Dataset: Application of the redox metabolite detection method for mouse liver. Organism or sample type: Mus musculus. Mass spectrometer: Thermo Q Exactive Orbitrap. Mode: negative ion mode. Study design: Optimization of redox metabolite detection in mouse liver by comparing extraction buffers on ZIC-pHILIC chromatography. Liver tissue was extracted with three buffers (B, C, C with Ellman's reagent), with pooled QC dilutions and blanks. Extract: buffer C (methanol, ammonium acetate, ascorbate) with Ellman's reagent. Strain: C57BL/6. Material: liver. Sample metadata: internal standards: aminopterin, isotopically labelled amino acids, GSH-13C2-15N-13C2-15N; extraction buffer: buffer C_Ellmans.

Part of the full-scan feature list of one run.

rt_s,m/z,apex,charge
1207,306.986,1.4e5,-
1207,257.982,1.1e5,-
1207,364.991,8.5e4,-
1207,259.985,4.0e4,-
1207,692.670,3.5e4,-
1207,282.903,3.5e4,-
1207,152.989,3.3e4,-
1209,448.790,1.3e5,1
1209,260.880,3.3e5,-
1209,382.818,1.8e5,-
1209,464.764,1.3e5,-
1209,504.757,7.8e4,-
1209,238.889,4.5e4,-
1209,708.644,3.7e4,-
1209,626.697,3.0e4,-
1210,586.703,4.8e4,-
1210,522.728,3.7e4,-
1212,466.762,3.5e4,-
1212,342.826,2.3e5,1
1212,80.965,1.1e5,-
1212,520.730,6.7e4,-
1212,400.790,5.6e4,-
1212,262.878,5.3e4,-
1212,298.877,4.5e4,-
1213,480.738,1.2e5,-
1213,602.677,4.9e4,1
1213,398.792,1.7e5,-
1215,482.736,4.3e4,-
1216,118.958,1.9e5,-
1218,364.991,3.1e4,-
1221,536.704,5.4e4,-
1221,96.977,3.8e4,-
1221,598.667,3.0e4,-
1222,360.798,7.6e4,-
1222,618.652,6.2e4,1
1222,358.800,2.7e5,-
1224,306.985,6.5e4,-
1224,396.961,5.5e4,-
1224,257.981,5.5e4,-
1224,364.991,3.3e4,-
1225,139.976,1.8e5,-
1225,416.764,6.2e4,-
1228,414.766,1.7e5,-
1228,634.626,7.8e4,-
1228,552.677,6.0e4,-
1228,220.147,3.4e4,-
1228,734.582,3.2e4,-
1230,121.030,2.5e5,-
1230,436.774,6.4e4,-
1230,568.653,4.1e4,-
1230,118.964,4.0e4,-
1233,636.624,4.2e4,-
1233,198.905,3.6e5,-
1233,154.916,3.5e5,-
1233,95.986,3.2e5,-
1233,238.859,2.7e5,-
1233,139.976,2.5e5,-
1233,432.921,1.9e5,1
1233,216.916,1.7e5,-
1233,336.818,1.5e5,-
1233,496.712,1.5e5,1
1233,306.985,1.4e5,-
1233,257.982,1.2e5,-
1233,74.968,8.8e4,-
1233,172.926,7.9e4,-
1233,364.991,7.6e4,-
1233,195.051,5.9e4,-
1233,156.914,5.5e4,-
1233,200.904,5.3e4,-
1233,314.851,4.6e4,-
1233,359.941,4.2e4,-
1233,259.985,3.7e4,-
1233,124.007,3.6e4,-
1233,554.677,3.5e4,-
1233,145.014,3.1e4,-
1235,374.774,2.7e5,-
1235,430.740,1.4e5,-
1235,338.816,5.4e4,-
1235,596.669,5.0e4,-
1235,650.600,4.2e4,-
1235,614.642,3.8e4,-
1236,514.684,6.3e4,-
1236,294.826,1.1e5,-
1236,376.772,1.0e5,-
1236,134.970,3.8e4,-
1237,396.961,5.4e4,-
1237,364.991,3.7e4,-
1238,292.828,3.6e5,-
1238,162.948,8.1e4,-
1238,498.710,7.1e4,-
1238,432.738,6.8e4,-
1238,612.644,5.3e4,-
1238,474.731,5.2e4,-
1238,254.872,5.2e4,-
1238,298.862,3.2e4,-
1239,512.686,1.2e5,-
1239,96.977,4.6e4,-
1239,97.984,3.4e4,-
1239,772.541,3.3e4,-
1241,279.233,1.1e5,-
1241,237.865,3.4e4,-
1242,359.941,4.0e4,-
1242,432.921,1.9e5,1
1242,306.985,1.3e5,-
1242,257.981,1.0e5,1
1242,532.877,3.1e4,-
1251,96.977,3.8e4,-
1257,306.986,1.4e5,-
1257,396.961,1.4e5,1
1257,364.991,6.1e4,-
